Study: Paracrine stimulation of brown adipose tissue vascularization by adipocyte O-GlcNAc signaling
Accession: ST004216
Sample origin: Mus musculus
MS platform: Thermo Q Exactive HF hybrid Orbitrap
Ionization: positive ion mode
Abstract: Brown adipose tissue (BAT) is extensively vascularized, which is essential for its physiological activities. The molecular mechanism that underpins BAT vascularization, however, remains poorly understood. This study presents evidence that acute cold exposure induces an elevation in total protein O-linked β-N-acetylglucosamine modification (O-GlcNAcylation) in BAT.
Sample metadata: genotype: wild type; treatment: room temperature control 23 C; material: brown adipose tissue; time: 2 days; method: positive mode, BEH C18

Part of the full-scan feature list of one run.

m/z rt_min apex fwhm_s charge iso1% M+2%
229.1411 8.88 6.0e6 16 - - -
73.0649 8.89 1.4e7 3 - - -
75.0442 8.89 5.7e6 8 - - -
87.0805 8.91 1.4e7 8 - - -
303.2317 9.00 2.4e7 2 1 22 2
343.2242 9.00 8.4e6 2 1 24 2
229.1411 9.00 6.5e6 3 - - -
116.9860 9.00 5.8e6 13 - - -
73.0649 9.02 1.5e7 4 - - -
298.2740 9.03 5.7e6 4 1 18 -
280.2635 9.03 5.0e6 4 1 20 -
75.0442 9.04 6.4e6 9 - - -
116.9861 9.04 5.6e6 5 - - -
87.0806 9.08 2.0e7 12 - - -
468.3088 9.09 1.7e7 3 1 26 3
542.3251 9.09 1.1e7 2 1 31 5
494.3247 9.09 5.0e6 3 1 25 4
500.2778 9.11 1.7e7 3 1 27 4
518.3249 9.11 1.1e7 4 1 30 5
229.1412 9.13 7.4e6 9 - - -
116.9861 9.14 5.6e6 11 - - -
87.0806 9.16 2.3e7 9 - - -
252.2323 9.16 1.2e7 6 1 18 2
274.2142 9.16 5.0e6 5 1 18 -
75.0442 9.17 7.8e6 10 - - -
73.0649 9.18 1.7e7 5 - - -
516.3068 9.19 8.8e6 3 1 24 4
266.6392 9.19 6.7e6 3 2 26 -
494.3246 9.20 3.4e7 3 1 26 4
452.2774 9.22 2.1e7 3 1 24 3
568.3401 9.22 8.8e6 3 1 32 -
101.0962 9.22 5.6e6 22 - - -
544.3407 9.23 8.3e6 3 1 33 -
526.2935 9.24 3.4e7 3 1 29 5
229.2357 9.24 6.6e6 3 - - -
520.3404 9.25 1.3e8 3 1 29 5
279.6470 9.25 1.6e7 3 2 31 -
542.3226 9.25 1.3e7 3 1 26 5
172.1334 9.25 1.1e7 3 1 10 1
287.6330 9.25 5.9e6 3 2 31 -
502.2935 9.26 1.9e7 2 1 28 4
478.2933 9.27 2.2e7 3 1 24 4
229.1412 9.27 8.1e6 4 - - -
101.0962 9.28 7.0e6 6 - - -
568.3399 9.29 6.7e7 3 1 33 6
303.6469 9.29 1.1e7 2 2 35 -
590.3222 9.29 8.2e6 2 1 33 7
526.2933 9.31 1.6e8 3 1 30 5
544.3406 9.31 6.4e7 2 1 31 5
282.6235 9.31 1.4e7 2 2 29 -
548.2757 9.31 9.3e6 3 1 33 16
520.3402 9.34 5.1e8 3 1 29 5
502.2936 9.34 6.5e7 3 1 27 4
542.3226 9.34 3.0e7 3 1 27 4
1039.6740 9.34 1.7e7 2 1 56 17
287.6330 9.34 8.5e6 4 2 34 -
172.1334 9.34 6.9e6 6 1 10 -
539.3141 9.34 6.7e6 3 2 47 -
288.6333 9.34 5.0e6 3 2 27 -
279.6470 9.35 1.8e7 4 2 29 -
254.2479 9.36 7.9e7 5 1 17 1
87.0806 9.36 2.9e7 11 - - -
73.0649 9.36 2.3e7 4 - - -
478.2932 9.37 1.1e8 3 1 26 3
278.2478 9.37 1.3e7 8 1 21 -
258.6235 9.37 9.9e6 3 2 28 -
500.2754 9.37 8.2e6 2 1 27 -
87.0806 9.38 3.0e7 2 - - -
325.2349 9.38 5.5e6 2 1 16 -
276.2298 9.39 1.0e7 6 1 18 2
229.1412 9.39 9.1e6 5 - - -
496.3403 9.41 5.0e7 2 1 27 4
87.0806 9.41 3.1e7 3 - - -
518.3225 9.41 9.1e6 2 1 25 -
267.6470 9.41 7.3e6 3 2 23 -
84.9598 9.44 6.7e6 9 - - -
116.9860 9.44 5.3e6 15 - - -
141.9588 9.45 5.2e6 7 1 4 -
229.1411 9.46 9.9e6 3 - - -
242.2479 9.46 6.6e6 2 1 14 -
87.0805 9.48 3.8e7 8 - - -
73.0649 9.48 2.9e7 8 - - -
546.3562 9.48 1.3e7 3 1 30 -
522.3560 9.49 2.3e7 2 1 26 5
263.2369 9.49 2.1e7 3 - - -
496.3401 9.50 2.6e8 3 1 27 4
518.3223 9.50 2.5e7 3 1 27 4
267.6470 9.50 9.9e6 3 2 24 -
991.6729 9.50 7.4e6 2 1 50 16
515.3139 9.50 6.5e6 3 2 53 -
276.6524 9.50 6.3e6 3 2 26 -
480.3089 9.51 7.5e6 3 1 22 3
454.2929 9.52 2.7e7 3 1 22 3
75.0442 9.52 1.1e7 9 - - -
280.2632 9.53 5.1e8 6 1 20 2
263.2369 9.53 2.7e7 4 1 20 2
302.2451 9.54 1.8e8 3 1 20 2
559.5197 9.54 2.0e7 4 1 39 8
268.2634 9.55 8.0e6 2 1 16 -
141.9588 9.55 5.4e6 3 - - -
73.0649 9.56 2.5e7 2 - - -
280.6546 9.57 8.6e6 2 2 30 -
288.6407 9.57 6.9e6 3 2 31 -
522.3559 9.58 1.3e8 3 1 29 5
303.2317 9.58 1.9e7 3 1 22 -
325.2136 9.58 1.2e7 3 1 21 -
320.2583 9.58 1.0e7 3 1 22 -
480.3087 9.60 7.2e7 3 1 24 4
544.3381 9.60 4.0e7 4 1 28 5
355.2841 9.60 2.0e7 3 1 22 2
372.3107 9.60 1.9e7 2 1 23 2
502.2909 9.60 6.3e6 3 1 30 -
377.2660 9.60 4.4e7 3 1 21 2
279.2317 9.61 4.9e7 3 1 20 2
333.1510 9.61 1.2e7 3 1 18 46
296.2583 9.61 8.9e6 3 1 20 -
301.2136 9.62 1.8e7 3 1 20 2
317.1786 9.62 8.3e6 4 1 20 2
502.3273 9.63 5.7e6 2 1 23 -
323.1955 9.63 5.2e6 3 1 19 -
480.3452 9.64 1.0e7 3 1 24 -
278.2454 9.65 1.0e8 3 1 17 1
87.0805 9.65 3.8e7 2 - - -
256.2634 9.66 3.7e8 3 1 18 1
511.5204 9.66 1.4e7 2 1 35 8
533.5025 9.66 6.9e6 3 1 30 7
438.2981 9.67 2.9e7 3 1 22 3
229.1411 9.67 1.3e7 18 - - -
141.9588 9.67 5.3e6 4 - - -
353.2661 9.69 5.5e7 2 1 22 -
313.2736 9.69 1.5e7 2 1 21 -
331.2842 9.69 1.2e7 2 - - -
87.0806 9.70 4.4e7 8 - - -
73.0649 9.70 3.0e7 4 - - -
75.0442 9.70 1.2e7 10 - - -
101.0962 9.70 1.2e7 23 - - -
293.1787 9.70 7.2e6 3 1 17 -
309.1510 9.70 6.9e6 3 1 14 38
255.2319 9.70 6.7e6 3 1 17 -
304.2609 9.71 5.0e8 3 1 20 2
320.2349 9.71 8.0e6 6 1 17 7
327.3368 9.71 6.1e6 5 1 26 -
288.2870 9.71 5.2e6 4 1 21 -
282.2789 9.72 1.3e9 5 1 20 2
563.5513 9.72 2.1e8 3 1 40 7
585.5334 9.72 2.9e7 3 1 39 7
265.2527 9.72 1.0e7 4 1 18 -
70.5686 9.72 1.0e7 3 - - -
464.3139 9.72 8.1e6 3 1 23 -
70.5691 9.72 7.3e6 4 - - -
73.0650 9.73 2.5e7 4 - - -
70.5685 9.73 9.3e6 3 - - -
329.2474 9.74 6.9e7 2 1 24 3
346.2740 9.74 4.3e7 2 1 24 3
351.2294 9.74 4.0e7 2 1 25 3
353.2660 9.75 1.3e8 3 1 21 2
87.0806 9.75 3.8e7 3 1 7 -
313.2735 9.75 1.4e7 3 1 21 -
524.3718 9.75 1.3e7 3 1 29 -
634.5381 9.75 7.0e6 3 1 40 10
331.2841 9.76 4.1e7 3 1 19 2
348.3107 9.76 1.7e7 3 1 19 -
101.0962 9.76 1.2e7 4 - - -
322.2739 9.77 8.6e6 3 1 21 -
305.2474 9.78 4.9e7 3 1 22 2
73.0649 9.78 2.8e7 3 - - -
327.2292 9.78 2.2e7 2 1 21 2
308.2793 9.78 9.5e6 2 1 16 -
150.1126 9.80 9.3e6 6 - - -
325.2112 9.80 5.7e6 2 1 17 -
379.2816 9.81 1.2e8 3 1 22 3
281.2475 9.81 5.9e7 3 1 21 1
357.2998 9.81 2.4e7 3 1 22 -
303.2293 9.81 2.4e7 2 1 20 -
374.3264 9.81 2.3e7 3 1 23 -
263.2369 9.81 2.3e7 2 1 18 -
335.1667 9.81 2.0e7 4 1 18 56
256.2635 9.81 1.6e7 4 1 17 -
319.1943 9.81 1.1e7 4 1 20 2
298.2739 9.81 8.8e6 2 1 20 -
339.2891 9.81 7.7e6 3 1 24 -
599.4352 9.81 7.4e6 3 1 39 6
280.2635 9.81 7.3e6 4 1 17 -
334.1697 9.81 6.0e6 4 1 23 59
228.1959 9.82 7.1e7 3 1 15 -
242.2115 9.82 8.1e6 3 1 16 -
258.2427 9.82 6.1e6 17 - - -
524.3717 9.83 1.4e8 2 1 30 5
546.3538 9.83 1.2e8 2 1 29 5
87.0805 9.83 4.3e7 6 - - -
408.3084 9.83 2.2e7 3 1 21 3
73.0649 9.84 2.7e7 2 - - -
101.0962 9.84 1.1e7 5 - - -
353.2449 9.85 1.2e7 3 1 23 3
331.2630 9.85 1.1e7 2 1 22 -
348.2896 9.85 1.1e7 3 1 23 -
75.0442 9.85 1.1e7 5 - - -
482.3245 9.85 9.9e6 3 1 22 3
73.0649 9.86 2.8e7 2 - - -
87.0805 9.87 4.5e7 2 - - -
101.0962 9.87 1.2e7 2 - - -
433.2851 9.87 5.7e6 3 1 28 -
75.0442 9.87 1.2e7 4 - - -
116.9860 9.88 5.5e6 4 - - -
228.1959 9.89 3.0e7 3 1 14 -
244.1908 9.89 6.7e6 3 1 14 -
229.1411 9.90 1.3e7 7 - - -
87.0805 9.91 4.7e7 2 - - -
307.2631 9.91 9.0e6 2 1 20 -
75.0442 9.93 1.1e7 3 - - -
84.9598 9.93 5.9e6 10 - - -
116.9860 9.93 5.8e6 6 - - -
141.9588 9.93 5.7e6 8 1 3 33
87.0805 9.97 5.0e7 10 1 6 -
73.0649 9.97 2.9e7 3 - - -
295.1943 9.97 5.9e6 3 1 19 -
305.2643 9.97 5.2e6 6 1 9 -
284.2946 9.98 1.4e8 2 1 20 2
306.2765 9.98 8.9e7 3 1 19 2
341.3048 9.99 5.8e6 3 1 21 -
310.3102 10.02 1.9e8 2 1 22 2
332.2921 10.02 1.3e8 3 1 22 2
321.2099 10.02 1.3e7 3 1 17 -
337.1823 10.02 1.1e7 3 1 17 28
283.2631 10.02 1.0e7 3 1 23 -
150.1127 10.02 1.0e7 5 1 8 -
327.2269 10.02 5.9e6 3 1 19 -
355.2606 10.02 5.3e6 2 1 19 -
134.1177 10.02 5.9e6 50 - - -
323.2579 10.03 1.5e7 3 1 22 2
381.2973 10.04 1.7e8 2 1 24 3
359.3155 10.04 3.5e7 3 1 21 2
73.0649 10.04 3.1e7 5 - - -
376.3422 10.04 2.0e7 3 1 23 -
341.3049 10.04 8.8e6 3 1 21 -
207.1593 10.04 5.3e6 211 1 13 -
101.0962 10.05 1.4e7 9 - - -
73.0649 10.06 2.9e7 2 - - -
87.0806 10.07 4.9e7 4 - - -
116.9860 10.07 6.7e6 4 - - -
73.0649 10.08 2.9e7 3 - - -
141.9588 10.10 5.7e6 5 - - -
73.0649 10.12 2.8e7 2 - - -
101.0963 10.12 1.3e7 3 - - -
75.0442 10.13 1.2e7 2 - - -
75.0442 10.16 1.2e7 5 - - -
116.9860 10.16 9.0e6 5 - - -
84.9598 10.17 9.3e6 4 - - -
229.1411 10.18 1.5e7 12 - - -
141.9588 10.19 7.1e6 6 - - -
132.9584 10.19 5.2e6 11 - - -
73.0649 10.21 2.8e7 2 - - -
75.0442 10.21 1.2e7 3 - - -
312.3260 10.24 1.1e7 3 1 21 2
116.9860 10.25 1.0e7 8 - - -
87.0805 10.26 5.1e7 12 - - -
73.0649 10.26 3.0e7 3 - - -
101.0962 10.26 1.3e7 5 - - -
87.0806 10.30 5.1e7 5 - - -
338.3416 10.31 9.5e7 3 1 24 3
360.3236 10.31 5.3e7 3 1 22 3
229.1412 10.31 1.7e7 23 - - -
73.0649 10.32 3.0e7 4 - - -
101.0962 10.32 1.4e7 5 - - -
75.0442 10.32 1.4e7 10 - - -
116.9860 10.32 9.9e6 4 - - -
84.9598 10.34 1.0e7 6 - - -
87.0806 10.38 5.3e7 6 - - -
84.9599 10.38 1.0e7 3 - - -
73.0649 10.40 3.1e7 2 - - -
101.0962 10.41 1.4e7 2 - - -
75.0442 10.41 1.3e7 5 - - -
141.9588 10.43 6.5e6 17 - - -
150.1127 10.43 6.3e6 17 - - -
87.0806 10.44 4.5e7 3 1 0 -
87.0805 10.46 4.9e7 5 - - -
73.0649 10.46 2.9e7 4 - - -
101.0962 10.46 1.3e7 2 - - -
84.9598 10.46 1.1e7 4 - - -
75.0442 10.49 1.2e7 3 - - -
84.9598 10.50 1.2e7 3 - - -
87.0806 10.51 4.7e7 2 - - -
150.1127 10.52 6.4e6 6 - - -
75.0442 10.53 1.2e7 5 1 5 -
141.9588 10.54 6.5e6 6 - - -
87.0805 10.55 5.0e7 4 - - -
101.0962 10.55 1.4e7 9 - - -
132.9584 10.55 6.1e6 23 - - -
73.0649 10.57 2.9e7 3 - - -
229.1412 10.63 1.6e7 9 - - -
84.9598 10.63 1.2e7 8 - - -
150.1127 10.63 6.6e6 4 - - -
132.9585 10.63 6.2e6 9 - - -
87.0805 10.64 5.0e7 3 - - -
141.9588 10.64 6.3e6 4 - - -
87.0806 10.66 4.6e7 2 1 7 -
73.0649 10.66 2.7e7 3 - - -
84.9598 10.67 1.2e7 6 - - -
73.0649 10.68 3.1e7 4 - - -
101.0962 10.68 1.4e7 8 - - -
75.0442 10.68 1.3e7 3 - - -
150.1127 10.68 6.3e6 5 - - -
141.9588 10.71 6.4e6 5 - - -
101.0962 10.74 1.4e7 3 - - -
87.0805 10.75 5.0e7 3 - - -
132.9584 10.75 5.9e6 2 - - -
141.9588 10.76 6.3e6 25 - - -
87.0806 10.78 4.9e7 2 - - -
73.0649 10.78 2.9e7 2 - - -
101.0962 10.79 1.4e7 3 - - -
84.9598 10.79 1.2e7 6 - - -
116.9861 10.81 1.2e7 16 - - -
132.9584 10.81 5.8e6 10 - - -
87.0805 10.82 5.0e7 3 - - -
73.0649 10.82 2.9e7 8 - - -
101.0962 10.82 1.3e7 3 - - -
87.0806 10.84 4.8e7 2 - - -
75.0442 10.85 1.3e7 6 - - -
101.0963 10.86 1.3e7 5 - - -
87.0805 10.88 5.0e7 5 - - -
116.9860 10.89 1.2e7 5 - - -
73.0649 10.92 2.9e7 2 - - -
75.0442 10.92 1.2e7 5 - - -
116.9860 10.95 1.2e7 4 - - -
84.9598 10.96 1.3e7 9 - - -
73.0649 10.98 2.9e7 3 - - -
132.9584 10.98 5.7e6 5 - - -
87.0805 11.00 5.1e7 7 1 0 -
116.9861 11.00 1.1e7 2 - - -
101.0962 11.02 1.5e7 5 - - -
132.9584 11.05 6.0e6 8 - - -
134.1177 11.09 5.7e6 76 - - -
229.1412 11.10 1.6e7 13 - - -
116.9861 11.11 1.3e7 7 - - -
150.1127 11.11 7.0e6 49 - - -
101.0963 11.12 1.3e7 2 - - -
73.0649 11.15 3.1e7 10 - - -
101.0962 11.15 1.4e7 8 - - -
87.0806 11.16 5.2e7 9 - - -
73.0649 11.20 2.9e7 5 - - -
116.9861 11.22 1.2e7 4 - - -
84.9599 11.24 1.3e7 5 - - -
161.0123 11.24 5.0e6 6 - - -
73.0649 11.25 2.8e7 3 - - -
101.0963 11.25 1.3e7 3 - - -
87.0805 11.27 5.0e7 4 - - -
161.0123 11.27 5.0e6 11 - - -
73.0649 11.30 2.6e7 3 - - -
84.9598 11.31 1.2e7 5 - - -
73.0649 11.32 3.0e7 7 - - -
141.9588 11.32 5.3e6 9 - - -
87.0805 11.36 5.0e7 5 - - -
116.9860 11.36 1.3e7 7 - - -
101.0963 11.41 1.3e7 3 - - -
73.0649 11.45 3.1e7 6 - - -
87.0806 11.48 5.2e7 6 - - -
101.0962 11.48 1.4e7 8 1 8 -
84.9598 11.48 1.4e7 2 - - -
116.9861 11.48 1.4e7 12 - - -
132.9584 11.48 5.8e6 29 - - -
141.9588 11.48 5.2e6 11 - - -
73.0649 11.50 2.6e7 3 - - -
84.9598 11.51 1.3e7 3 - - -
758.5688 11.51 6.6e6 4 1 45 11
73.0649 11.52 3.0e7 5 - - -
75.0442 11.53 1.3e7 8 - - -
87.0806 11.57 4.8e7 6 - - -
101.0962 11.58 1.3e7 3 - - -
73.0649 11.59 3.0e7 3 - - -
161.0123 11.62 5.2e6 12 - - -
101.0962 11.64 1.5e7 7 - - -
75.0442 11.64 1.3e7 2 - - -
150.1127 11.64 7.2e6 12 - - -
87.0805 11.65 5.2e7 4 - - -
73.0649 11.67 3.0e7 3 - - -
84.9598 11.68 1.4e7 6 - - -
229.1412 11.69 1.7e7 9 - - -
84.9598 11.69 1.3e7 2 - - -
75.0442 11.69 1.3e7 5 - - -
116.9861 11.70 1.3e7 5 - - -
87.0805 11.71 5.1e7 5 - - -
73.0649 11.73 3.0e7 9 - - -
101.0963 11.73 1.4e7 2 - - -
132.9584 11.73 5.8e6 7 - - -
75.0442 11.74 1.3e7 8 - - -
116.9861 11.77 1.3e7 7 - - -
150.1127 11.77 6.8e6 5 - - -
132.9584 11.77 5.7e6 5 - - -
73.0649 11.78 3.0e7 3 - - -
229.1411 11.82 1.7e7 5 - - -
84.9598 11.82 1.5e7 6 - - -
161.0123 11.83 5.6e6 7 - - -
87.0805 11.84 5.2e7 2 - - -
84.9599 11.84 1.3e7 2 - - -
101.0963 11.85 1.3e7 6 - - -
229.1412 11.86 1.6e7 2 - - -
150.1127 11.86 6.2e6 2 - - -
84.9598 11.87 1.4e7 10 - - -
73.0649 11.88 2.9e7 2 - - -
87.0806 11.90 4.9e7 2 - - -
